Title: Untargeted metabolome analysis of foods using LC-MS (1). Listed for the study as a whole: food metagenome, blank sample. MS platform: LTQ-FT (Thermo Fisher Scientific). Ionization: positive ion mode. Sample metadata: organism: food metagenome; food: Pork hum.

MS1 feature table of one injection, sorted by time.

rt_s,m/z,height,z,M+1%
2872,1002.779,4.2e5,1,46
2872,904.402,2.6e5,-,-
2872,903.501,2.2e5,-,-
2872,1314.597,2.1e5,-,-
2877,981.864,2.7e5,-,-
2877,1052.001,2.1e5,-,-
2879,981.731,2.6e5,-,-
2882,1052.071,2.7e5,-,-
2884,627.694,4.1e5,3,73
2884,1128.375,3.4e5,-,-
2886,941.039,1.2e6,2,107
2887,795.476,5.3e5,2,103
2889,1052.145,2.4e5,-,-
2892,1006.790,2.2e5,-,-
2896,937.523,9.5e5,-,-
2896,1016.225,3.4e5,-,-
2896,1089.080,3.3e5,-,-
2896,730.954,2.3e5,2,79
2897,1054.338,1.1e6,-,-
2897,1204.957,1.1e6,-,-
2897,1054.714,7.4e5,-,-
2897,1204.386,5.4e5,1,70
2897,1054.839,3.2e5,-,-
2897,843.093,2.7e5,-,-
2897,843.569,2.7e5,2,61
2897,1350.742,2.1e5,-,-
2897,1204.242,2.1e5,-,-
2897,1182.275,2.1e5,-,-
2899,937.188,1.3e6,-,-
2899,1204.814,1.3e6,-,-
2899,1054.087,8.7e5,2,109
2899,1143.256,4.9e5,-,-
2899,1405.112,2.5e5,3,127
2899,939.080,2.3e5,-,-
2899,843.470,2.3e5,2,108
2899,1050.803,2.1e5,-,-
2901,1054.213,1.5e6,1,7
2901,1142.879,1.0e6,-,-
2901,1305.717,9.2e5,1,15
2901,937.077,8.5e5,3,119
2901,1306.146,8.1e5,-,-
2901,1015.781,8.0e5,-,-
2901,1053.963,6.5e5,2,187
2901,1205.244,6.1e5,-,-
2901,1016.115,5.5e5,-,-
2901,936.966,5.3e5,3,263
2901,1015.669,5.1e5,3,117
2901,914.403,5.1e5,-,-
2901,1305.431,3.9e5,1,83
2901,1016.449,3.2e5,1,35
2901,914.704,3.0e5,-,-
2901,1182.027,2.7e5,2,74
2901,1088.830,2.6e5,2,134
2901,1056.466,2.5e5,-,-
2901,1050.912,2.4e5,-,-
2901,1015.558,2.3e5,3,290
2901,914.804,2.2e5,-,-
2901,1056.589,2.1e5,-,-
2902,1204.670,1.2e6,-,-
2902,1142.754,1.1e6,-,-
2902,1142.504,9.8e5,2,103
2902,1305.860,9.8e5,-,-
2902,1204.528,9.7e5,1,22
2902,1306.004,9.0e5,-,-
2902,1205.100,8.0e5,-,-
2902,1306.290,7.2e5,-,-
2902,914.504,6.4e5,-,-
2902,843.670,4.0e5,-,-
2902,1142.379,3.4e5,1,61
2902,937.856,2.5e5,-,-
2902,1182.150,2.3e5,2,86
2902,897.712,2.2e5,-,-
2902,1121.641,2.1e5,2,103
2904,1142.629,1.0e6,-,-
2904,1143.131,6.6e5,-,-
2904,914.603,5.0e5,-,-
2904,914.303,4.6e5,-,-
2906,1305.574,5.7e5,1,39
2906,914.201,3.2e5,-,-
2909,471.282,2.9e5,1,24
2919,459.129,2.3e5,1,27
2923,752.361,4.2e5,2,72
2926,1156.722,5.7e5,-,-
2926,1051.476,3.5e5,-,-
2926,964.102,3.1e5,-,-
2928,1156.923,4.7e5,-,-
2928,1156.522,2.6e5,1,35
2928,1052.021,2.6e5,-,-
2930,1446.026,2.8e5,-,-
2930,1285.024,2.7e5,1,18
2930,1053.291,2.1e5,-,-
2931,1156.822,5.6e5,-,-
2931,1051.748,5.4e5,-,-
2931,1051.930,4.4e5,-,-
2931,1052.112,3.1e5,-,-
2931,964.352,2.7e5,1,26
2931,1445.401,2.5e5,2,128
2931,1284.912,2.2e5,3,147
2933,1051.657,5.9e5,-,-
2933,1157.023,3.7e5,-,-
